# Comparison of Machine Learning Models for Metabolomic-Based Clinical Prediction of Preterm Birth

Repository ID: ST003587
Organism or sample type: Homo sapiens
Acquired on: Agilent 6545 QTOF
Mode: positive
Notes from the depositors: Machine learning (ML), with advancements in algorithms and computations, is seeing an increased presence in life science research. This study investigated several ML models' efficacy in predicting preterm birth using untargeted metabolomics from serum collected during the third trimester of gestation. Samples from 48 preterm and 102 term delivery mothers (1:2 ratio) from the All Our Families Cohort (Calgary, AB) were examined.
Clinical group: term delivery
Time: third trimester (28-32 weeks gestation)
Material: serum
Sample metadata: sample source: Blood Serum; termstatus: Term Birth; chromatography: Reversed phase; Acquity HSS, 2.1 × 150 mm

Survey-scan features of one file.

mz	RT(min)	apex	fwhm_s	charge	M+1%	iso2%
303.103	1.93	1.3e3	22	-	-	-
210.073	1.93	2.5e3	7	-	-	-
124.544	1.93	1.4e3	10	-	-	-
223.105	1.94	5.1e3	6	1	10	-
176.127	1.94	1.3e3	7	-	-	-
215.139	1.94	6.4e2	6	-	-	-
149.037	1.94	1.3e3	6	-	-	-
99.033	1.94	7.5e2	10	-	-	-
100.075	1.95	3.2e3	10	-	-	-
196.094	1.95	1.2e3	6	-	-	-
202.107	1.96	8.0e2	6	-	-	-
90.091	1.97	2.5e3	11	-	-	-
184.094	1.97	9.7e2	12	-	-	-
189.123	1.97	8.0e2	6	-	-	-
119.089	1.97	1.1e3	10	-	-	-
93.010	1.97	8.2e2	6	-	-	-
113.523	1.98	1.8e3	7	-	-	-
181.057	1.98	1.1e3	7	-	-	-
277.058	1.98	1.3e3	7	-	-	-
78.520	1.98	6.4e2	11	-	-	-
166.041	1.98	6.4e2	6	-	-	-
139.033	1.99	4.1e3	7	-	-	-
217.038	1.99	1.0e3	8	-	-	-
167.002	1.99	9.9e2	7	-	-	-
245.063	2.00	1.1e3	8	-	-	-
291.096	2.00	8.0e2	9	-	-	-
235.136	2.00	7.8e2	15	-	-	-
276.131	2.00	7.0e2	6	-	-	-
167.056	2.01	1.1e3	6	-	-	-
183.062	2.01	1.6e3	8	-	-	-
182.078	2.01	1.5e3	9	-	-	-
172.133	2.02	2.3e3	6	-	-	-
223.082	2.02	1.5e3	7	-	-	-
290.092	2.02	4.1e3	7	-	-	-
204.123	2.02	2.8e3	7	1	11	-
154.047	2.03	3.0e3	7	1	10	-
247.072	2.03	1.4e3	7	-	-	-
145.035	2.03	7.8e2	44	-	-	-
249.096	2.04	7.8e2	7	-	-	-
88.076	2.04	7.2e2	8	-	-	-
418.191	2.06	8.9e2	6	-	-	-
162.091	2.06	7.2e2	17	-	-	-
239.077	2.07	1.8e3	8	-	-	-
262.127	2.07	1.2e3	12	-	-	-
83.085	2.07	9.1e2	5	-	-	-
198.989	2.08	6.6e2	37	-	-	-
188.128	2.09	1.0e3	9	-	-	-
321.141	2.10	9.2e2	14	-	-	-
130.086	2.11	1.5e3	6	-	-	-
144.047	2.11	9.9e2	5	-	-	-
159.065	2.12	9.1e2	8	-	-	-
200.061	2.12	6.6e2	9	-	-	-
122.096	2.14	1.1e3	11	-	-	-
166.047	2.14	1.0e3	13	-	-	-
164.068	2.15	1.6e3	7	-	-	-
305.119	2.16	6.3e2	23	-	-	-
198.073	2.17	1.3e3	9	-	-	-
187.093	2.17	1.4e3	7	-	-	-
122.964	2.18	1.4e3	166	-	-	-
179.029	2.19	6.5e2	10	-	-	-
289.124	2.20	1.9e3	13	1	21	-
232.091	2.20	1.2e3	8	-	-	-
191.078	2.20	1.7e3	8	-	-	-
227.052	2.21	3.8e3	6	1	11	-
101.059	2.21	1.3e3	6	-	-	-
186.073	2.22	7.3e2	7	-	-	-
196.027	2.22	6.6e2	7	-	-	-
171.062	2.23	5.0e3	12	1	7	-
277.065	2.23	2.1e3	6	-	-	-
210.112	2.23	2.0e3	10	-	-	-
170.051	2.23	6.6e2	7	-	-	-
190.105	2.23	1.8e3	10	-	-	-
212.000	2.23	1.1e3	7	-	-	-
263.020	2.24	8.5e2	7	-	-	-
299.047	2.24	3.3e3	5	1	10	-
136.028	2.24	1.5e3	5	-	-	-
139.036	2.25	3.8e3	8	1	11	-
98.518	2.25	2.1e3	7	-	-	-
240.083	2.25	1.6e3	9	-	-	-
167.056	2.25	8.9e2	7	-	-	-
124.530	2.27	6.3e2	7	-	-	-
120.042	2.28	7.6e2	6	-	-	-
204.123	2.28	1.5e3	7	-	-	-
98.059	2.28	1.1e3	5	-	-	-
183.062	2.31	1.7e3	10	-	-	-
247.128	2.32	1.8e3	8	-	-	-
214.076	2.33	1.2e3	9	-	-	-
143.067	2.34	5.1e3	6	1	7	-
158.081	2.34	8.1e2	8	-	-	-
180.063	2.35	1.2e3	11	-	-	-
182.985	2.35	1.1e3	92	-	-	-
155.068	2.37	7.3e2	8	-	-	-
152.068	2.38	1.9e3	15	-	-	-
214.118	2.38	9.1e2	9	-	-	-
68.993	2.39	4.3e3	158	-	-	-
141.958	2.39	4.9e3	114	-	-	-
149.020	2.39	3.5e3	7	1	8	-
127.039	2.40	1.4e3	8	-	-	-
228.969	2.40	6.2e2	43	-	-	-
102.091	2.43	6.9e2	5	-	-	-
